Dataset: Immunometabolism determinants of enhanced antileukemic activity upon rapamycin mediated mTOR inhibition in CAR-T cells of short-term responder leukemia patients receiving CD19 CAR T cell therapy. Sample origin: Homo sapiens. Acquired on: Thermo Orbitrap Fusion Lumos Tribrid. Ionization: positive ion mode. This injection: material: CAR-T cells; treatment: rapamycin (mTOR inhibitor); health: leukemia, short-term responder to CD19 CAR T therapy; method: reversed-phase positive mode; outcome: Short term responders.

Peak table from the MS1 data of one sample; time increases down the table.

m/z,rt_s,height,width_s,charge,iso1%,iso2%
379.173,1008,1.1e6,40,-,-,-
357.189,1008,1.0e6,38,-,-,-
401.157,1008,1.0e6,20,-,-,-
357.131,1008,8.5e5,21,-,-,-
631.330,1008,8.3e5,25,-,-,-
823.567,1008,8.0e5,23,-,-,-
547.272,1008,7.4e5,16,-,-,-
385.162,1008,7.1e5,16,-,-,-
219.138,1008,6.6e5,8,-,-,-
440.233,1008,6.2e5,6,-,-,-
545.257,1008,6.1e5,6,-,-,-
343.115,1008,6.0e5,4,-,-,-
359.206,1008,6.0e5,10,-,-,-
403.173,1008,5.4e5,18,-,-,-
155.070,1008,5.0e5,3,-,-,-
299.089,1008,4.9e5,5,-,-,-
1223.343,1008,4.7e5,3,-,-,-
703.215,1008,4.5e5,6,-,-,-
796.546,1009,1.3e6,17,1,45,-
147.984,1009,9.5e5,17,-,-,-
429.089,1009,9.2e5,14,-,-,-
463.415,1009,7.8e5,9,-,-,-
820.545,1009,7.2e5,8,-,-,-
483.220,1009,6.2e5,20,-,-,-
813.620,1009,6.1e5,12,-,-,-
734.569,1009,6.0e5,23,-,-,-
412.415,1009,5.4e5,4,-,-,-
799.567,1010,1.4e6,28,1,75,-
758.568,1010,1.1e6,17,-,-,-
759.573,1010,8.2e5,7,-,-,-
158.964,1010,6.9e5,14,-,-,-
433.404,1010,6.5e5,5,-,-,-
361.126,1010,5.9e5,9,-,-,-
149.619,1010,1.5e6,8,-,-,-
251.127,1010,1.2e6,61,-,-,-
123.964,1010,1.1e6,16,-,-,-
809.586,1010,1.1e6,21,-,-,-
459.200,1010,6.7e5,10,-,-,-
356.070,1010,6.6e5,8,-,-,-
415.232,1010,6.4e5,10,-,-,-
301.164,1010,6.0e5,8,-,-,-
166.097,1010,5.6e5,9,-,-,-
417.371,1010,5.5e5,8,-,-,-
157.086,1010,5.4e5,12,-,-,-
315.180,1010,4.5e5,13,-,-,-
781.187,1011,8.5e5,8,-,-,-
442.213,1011,6.8e5,17,-,-,-
257.138,1011,6.2e5,12,-,-,-
425.179,1011,5.3e5,6,-,-,-
341.137,1011,4.7e5,4,-,-,-
515.226,1011,4.4e5,9,-,-,-
756.554,1011,9.9e5,17,-,-,-
824.578,1011,9.5e5,28,-,-,-
166.086,1011,7.1e5,18,-,-,-
783.187,1011,6.0e5,7,-,-,-
543.278,1011,5.0e5,5,-,-,-
533.236,1011,4.8e5,5,-,-,-
801.582,1011,4.8e5,18,-,-,-
822.563,1012,1.6e6,14,-,-,-
812.615,1012,1.0e6,34,-,-,-
780.553,1012,7.5e5,24,-,-,-
503.108,1012,7.3e5,8,-,-,-
346.186,1012,5.8e5,8,-,-,-
191.107,1012,5.4e5,16,-,-,-
111.044,1012,4.4e5,8,-,-,-
308.890,1012,4.3e5,3,-,-,-
238.907,1013,9.3e5,7,-,-,-
306.895,1013,8.8e5,6,-,-,-
742.195,1013,4.9e5,9,-,-,-
422.239,1013,4.6e5,5,-,-,-
469.278,1013,4.2e5,7,-,-,-
147.117,1013,4.6e5,7,-,-,-
180.102,1014,1.5e6,9,-,-,-
112.519,1014,1.0e6,4,-,-,-
125.972,1014,6.4e5,9,-,-,-
240.903,1014,4.2e5,4,-,-,-
161.970,1015,5.9e5,7,-,-,-
120.026,1015,3.9e5,14,-,-,-
276.181,1015,3.8e5,13,-,-,-
153.055,1015,3.5e5,9,-,-,-
336.908,1015,3.4e5,5,-,-,-
123.040,1015,1.8e6,11,-,-,-
332.916,1015,1.3e6,7,-,-,-
142.991,1015,1.2e6,10,-,-,-
359.877,1015,9.6e5,7,-,-,-
108.517,1015,8.7e5,10,-,-,-
309.900,1015,6.5e5,4,-,-,-
116.972,1015,5.5e5,8,-,-,-
741.195,1015,5.0e5,12,-,-,-
128.019,1015,4.7e5,4,-,-,-
102.509,1015,4.1e5,19,-,-,-
806.569,1015,4.0e5,4,-,-,-
132.531,1015,3.6e5,8,-,-,-
100.014,1016,1.8e6,9,-,-,-
101.509,1016,1.6e6,10,-,-,-
143.981,1016,1.3e6,11,-,-,-
188.979,1016,1.0e6,10,-,-,-
101.012,1016,8.0e5,8,-,-,-
114.016,1016,8.0e5,7,-,-,-
825.582,1016,5.1e5,16,-,-,-
174.957,1016,4.4e5,10,-,-,-
507.478,1016,3.0e5,5,-,-,-
100.011,1016,1.1e6,13,-,-,-
334.912,1016,1.1e6,8,-,-,-
145.954,1016,8.2e5,8,-,-,-
284.911,1016,5.5e5,13,-,-,-
361.872,1016,5.4e5,7,-,-,-
142.984,1016,4.3e5,9,-,-,-
125.038,1016,4.2e5,5,-,-,-
390.249,1016,3.6e5,14,-,-,-
112.520,1017,1.6e6,7,-,-,-
111.519,1017,1.1e6,9,-,-,-
257.939,1017,1.0e6,6,-,-,-
131.533,1017,8.7e5,9,-,-,-
117.959,1017,7.2e5,12,-,-,-
295.881,1017,5.6e5,7,-,-,-
335.184,1017,4.6e5,8,-,-,-
298.966,1017,4.3e5,5,-,-,-
344.207,1017,3.4e5,4,-,-,-
337.200,1017,3.2e5,15,-,-,-
115.964,1018,1.8e6,15,-,-,-
156.991,1018,1.7e6,12,-,-,-
165.991,1018,1.1e6,10,-,-,-
143.997,1018,7.8e5,10,-,-,-
209.013,1018,7.6e5,8,-,-,-
421.847,1018,5.7e5,4,-,-,-
291.928,1018,4.4e5,7,-,-,-
471.257,1018,3.3e5,14,-,-,-
275.912,1018,9.7e5,7,-,-,-
185.983,1018,7.0e5,9,-,-,-
102.535,1018,6.6e5,10,-,-,-
158.986,1018,6.0e5,12,-,-,-
399.770,1018,4.6e5,8,-,-,-
101.010,1018,4.1e5,9,-,-,-
312.326,1018,3.7e5,9,-,-,-
255.944,1019,8.1e5,9,-,-,-
300.878,1019,6.4e5,8,-,-,-
314.944,1019,5.6e5,7,-,-,-
412.778,1019,5.1e5,9,-,-,-
167.986,1019,4.7e5,8,-,-,-
291.121,1019,4.2e5,11,-,-,-
341.136,1019,4.0e5,3,-,-,-
423.843,1019,3.4e5,4,-,-,-
413.157,1019,2.8e5,8,-,-,-
220.935,1019,3.7e5,11,-,-,-
555.314,1019,3.6e5,11,-,-,-
152.947,1019,3.5e5,5,-,-,-
109.515,1019,3.4e5,10,-,-,-
282.905,1019,3.3e5,5,-,-,-
139.018,1020,1.3e6,14,-,-,-
112.978,1020,4.3e5,8,-,-,-
343.115,1020,3.4e5,13,-,-,-
407.242,1021,4.0e5,5,-,-,-
299.089,1021,3.7e5,12,-,-,-
361.126,1021,3.1e5,10,-,-,-
478.329,1021,3.0e5,7,-,-,-
137.133,1021,3.0e5,140,-,-,-
455.264,1021,2.9e5,6,-,-,-
111.039,1021,7.4e5,13,-,-,-
140.962,1021,7.1e5,14,-,-,-
354.932,1021,5.9e5,10,-,-,-
781.557,1021,5.2e5,9,-,-,-
269.248,1021,3.9e5,22,-,-,-
575.304,1021,3.5e5,18,-,-,-
388.233,1021,3.3e5,7,-,-,-
422.238,1021,3.1e5,4,-,-,-
223.989,1022,1.7e6,33,-,-,-
181.988,1022,7.3e5,15,-,-,-
109.522,1022,5.2e5,16,-,-,-
789.612,1022,3.5e5,7,-,-,-
369.152,1022,3.7e5,17,-,-,-
399.237,1022,3.5e5,15,-,-,-
785.588,1022,3.1e5,10,-,-,-
287.089,1022,3.0e5,17,-,-,-
230.140,1022,2.9e5,8,-,-,-
321.131,1023,3.3e5,11,-,-,-
454.426,1024,8.4e5,19,-,-,-
675.544,1024,6.0e5,16,-,-,-
390.212,1024,3.6e5,7,-,-,-
428.233,1024,3.2e5,11,-,-,-
814.687,1024,4.7e5,11,-,-,-
757.557,1025,3.9e5,16,-,-,-
744.590,1025,3.4e5,7,-,-,-
569.294,1025,3.1e5,13,-,-,-
147.117,1025,2.9e5,12,-,-,-
349.162,1025,3.1e5,11,-,-,-
153.993,1025,3.0e5,20,-,-,-
531.278,1026,3.8e5,16,-,-,-
533.257,1026,3.2e5,16,-,-,-
314.166,1026,3.2e5,11,-,-,-
112.967,1027,7.3e5,23,-,-,-
253.105,1028,2.9e5,15,-,-,-
154.967,1028,2.9e5,40,-,-,-
195.993,1030,7.3e5,38,-,-,-
496.340,1031,3.2e5,16,-,-,-
489.231,1031,2.9e5,9,-,-,-
119.014,1033,4.9e5,26,-,-,-
165.983,1035,6.6e5,77,-,-,-
111.522,1039,4.2e5,3,-,-,-
111.522,1042,4.2e5,11,-,-,-
126.972,1043,3.8e5,70,-,-,-
132.004,1045,5.1e5,57,-,-,-
147.031,1045,3.2e5,32,-,-,-
150.014,1047,3.1e5,46,-,-,-
112.018,1050,1.4e6,4,-,-,-
128.951,1051,1.5e6,10,-,-,-
173.030,1053,3.7e5,48,-,-,-
137.987,1053,1.2e6,9,-,-,-
100.510,1053,1.1e6,5,-,-,-
118.086,1054,1.0e6,4,-,-,-
112.018,1055,1.2e6,2,-,-,-
123.080,1056,1.4e6,5,-,-,-
111.984,1057,7.2e5,12,-,-,-
196.006,1057,3.1e5,33,-,-,-
112.018,1058,1.1e6,7,-,-,-
118.086,1058,1.3e6,3,-,-,-
138.995,1058,3.8e5,70,-,-,-
100.510,1059,8.3e5,7,-,-,-
123.080,1060,1.3e6,4,-,-,-
125.986,1061,1.0e6,6,-,-,-
111.984,1061,7.7e5,4,-,-,-
352.233,1061,3.9e5,46,1,22,-
118.086,1061,1.3e6,8,-,-,-
110.020,1062,1.2e6,35,-,-,-
145.035,1063,8.8e5,30,-,-,-
139.988,1065,1.2e6,3,-,-,-
125.986,1067,1.0e6,6,-,-,-
299.913,1067,3.0e5,26,-,-,-
115.964,1068,4.6e5,4,-,-,-
139.018,1068,4.4e5,4,-,-,-
114.971,1069,4.5e5,19,-,-,-
118.086,1070,1.1e6,10,-,-,-
130.966,1072,1.4e6,20,-,-,-
125.986,1072,9.2e5,3,-,-,-
123.080,1074,9.9e5,8,-,-,-
115.964,1074,4.2e5,2,-,-,-
199.975,1075,3.4e5,16,-,-,-
201.976,1075,3.1e5,16,-,-,-
184.003,1075,2.9e5,17,-,-,-
110.020,1075,1.1e6,7,-,-,-
145.035,1076,7.7e5,70,-,-,-
130.008,1076,4.2e5,40,-,-,-
138.091,1078,1.7e6,28,-,-,-
125.986,1078,8.4e5,6,-,-,-
258.887,1079,1.5e6,9,1,12,-
282.910,1079,6.8e5,9,1,16,22
172.956,1079,6.8e5,13,-,-,-
114.971,1079,4.9e5,6,-,-,-
286.882,1080,3.5e5,7,-,-,-
241.884,1080,3.4e5,8,-,-,-
123.100,1080,4.1e5,37,-,-,-
130.966,1081,1.6e6,13,-,-,-
110.020,1081,9.1e5,8,-,-,-
139.982,1082,5.6e5,13,-,-,-
111.984,1083,1.0e6,23,-,-,-
125.986,1083,8.3e5,5,-,-,-
114.971,1085,5.3e5,8,-,-,-
158.003,1087,1.5e6,51,-,-,-
115.964,1087,4.0e5,5,-,-,-
125.986,1088,8.1e5,3,-,-,-
204.967,1089,7.0e5,79,-,-,-
123.040,1090,4.2e5,17,-,-,-
118.086,1092,1.1e6,16,-,-,-
110.020,1093,8.6e5,4,-,-,-
139.018,1093,3.4e5,6,-,-,-
112.018,1093,5.3e5,14,-,-,-
227.983,1094,5.7e5,90,-,-,-
114.971,1094,5.7e5,3,-,-,-
102.034,1094,5.6e5,9,-,-,-
115.964,1094,3.7e5,5,-,-,-
158.003,1095,1.4e6,11,-,-,-
130.008,1096,5.0e5,28,-,-,-
118.086,1097,1.2e6,5,-,-,-
123.080,1097,6.5e5,17,-,-,-
167.982,1098,3.9e5,90,-,-,-
115.964,1099,3.7e5,8,-,-,-
111.984,1099,1.1e6,28,-,-,-
114.971,1099,6.7e5,8,-,-,-
139.018,1099,3.1e5,5,-,-,-
110.020,1100,7.8e5,16,-,-,-
118.086,1101,1.1e6,6,-,-,-
125.986,1101,9.1e5,10,-,-,-
123.040,1104,3.9e5,14,-,-,-
139.982,1105,1.2e6,19,-,-,-
149.956,1106,3.5e5,58,-,-,-
158.003,1107,1.5e6,53,-,-,-
112.018,1107,4.2e5,4,-,-,-
111.020,1109,9.4e5,4,-,-,-
125.986,1109,8.6e5,3,-,-,-
114.971,1109,6.8e5,26,-,-,-
139.982,1110,1.4e6,7,-,-,-
125.986,1111,8.4e5,2,-,-,-
111.020,1112,9.3e5,10,-,-,-
115.964,1113,4.0e5,11,-,-,-
111.984,1113,9.5e5,8,-,-,-
275.889,1113,4.0e5,74,-,-,-
139.982,1114,1.6e6,4,-,-,-
123.080,1114,5.8e5,14,-,-,-
102.034,1115,4.2e5,6,-,-,-
123.040,1115,3.4e5,5,-,-,-
125.986,1116,8.3e5,4,-,-,-
110.020,1116,5.7e5,3,-,-,-
112.018,1117,3.8e5,4,-,-,-
130.008,1119,4.5e5,4,-,-,-
112.018,1119,3.5e5,13,-,-,-
139.982,1120,1.7e6,5,-,-,-
115.964,1120,3.9e5,5,-,-,-
125.986,1121,8.7e5,4,-,-,-
102.034,1122,3.8e5,3,-,-,-
110.020,1124,5.8e5,7,-,-,-
138.091,1124,6.4e5,2,-,-,-
111.984,1125,8.9e5,5,-,-,-
111.020,1125,8.1e5,6,-,-,-
130.008,1125,4.9e5,7,-,-,-
102.034,1125,3.2e5,4,-,-,-
110.020,1126,5.1e5,10,-,-,-
123.040,1126,3.6e5,9,-,-,-
125.986,1127,9.0e5,6,-,-,-
102.034,1128,3.4e5,6,-,-,-
130.008,1129,4.4e5,4,-,-,-
111.968,1129,3.4e5,80,-,-,-
111.020,1130,7.3e5,4,-,-,-
125.986,1130,8.2e5,4,-,-,-
138.091,1130,5.8e5,3,-,-,-
123.080,1132,5.2e5,6,-,-,-
138.091,1132,5.4e5,5,-,-,-
111.968,1133,3.1e5,2,-,-,-
111.020,1134,6.8e5,16,-,-,-
111.984,1135,7.4e5,10,-,-,-
114.971,1135,6.0e5,21,-,-,-
130.966,1136,1.8e6,5,-,-,-
123.080,1136,4.8e5,9,-,-,-
123.040,1137,3.5e5,8,-,-,-
130.008,1138,4.4e5,4,-,-,-
138.091,1138,5.0e5,5,-,-,-
110.020,1139,4.9e5,7,-,-,-
100.510,1141,3.2e5,9,-,-,-
130.008,1142,4.3e5,5,-,-,-
111.968,1142,3.2e5,3,-,-,-
125.986,1142,8.6e5,12,-,-,-
123.080,1143,4.9e5,3,-,-,-
138.091,1144,4.6e5,13,-,-,-
115.964,1144,3.9e5,28,-,-,-
110.020,1144,3.7e5,6,-,-,-
111.984,1146,6.3e5,7,-,-,-
130.008,1147,4.5e5,9,-,-,-
110.020,1148,3.3e5,4,-,-,-
100.510,1148,2.9e5,27,-,-,-
130.966,1149,1.8e6,14,-,-,-
145.035,1149,4.7e5,31,-,-,-
123.040,1149,3.8e5,15,-,-,-
122.096,1150,1.4e6,3,-,-,-
118.086,1150,1.4e6,18,-,-,-
111.020,1150,5.2e5,8,-,-,-
125.986,1151,8.8e5,17,-,-,-
123.080,1151,4.5e5,10,-,-,-
110.020,1152,4.0e5,10,-,-,-
111.968,1152,3.2e5,7,-,-,-
130.966,1155,1.6e6,5,-,-,-
111.984,1155,6.1e5,25,-,-,-
111.020,1155,5.5e5,21,-,-,-
123.080,1155,4.9e5,6,-,-,-
111.968,1156,2.9e5,7,-,-,-
115.964,1158,3.7e5,32,-,-,-
130.008,1160,4.2e5,10,-,-,-
122.096,1162,1.2e6,10,-,-,-
123.040,1162,3.2e5,4,-,-,-
111.968,1163,2.9e5,2,-,-,-
110.020,1163,2.8e5,5,-,-,-
158.003,1164,1.2e6,26,-,-,-
114.971,1164,5.6e5,5,-,-,-
123.040,1167,3.1e5,11,-,-,-
137.133,1167,3.0e5,13,-,-,-
130.966,1168,1.6e6,12,-,-,-
130.008,1173,4.2e5,5,-,-,-
123.080,1175,5.2e5,6,-,-,-
140.982,1175,2.9e5,18,-,-,-
118.086,1177,1.4e6,32,-,-,-
130.008,1179,4.5e5,5,-,-,-
111.984,1179,4.4e5,8,-,-,-
111.020,1179,3.9e5,6,-,-,-
130.966,1181,1.5e6,5,-,-,-
123.080,1181,5.3e5,8,-,-,-
123.080,1186,4.6e5,5,-,-,-
138.091,1187,3.2e5,4,-,-,-
130.966,1188,1.6e6,7,-,-,-
111.020,1190,3.3e5,4,-,-,-
123.080,1192,4.7e5,7,-,-,-
137.133,1194,3.1e5,29,-,-,-
130.966,1195,1.4e6,7,-,-,-
140.982,1199,2.9e5,5,-,-,-
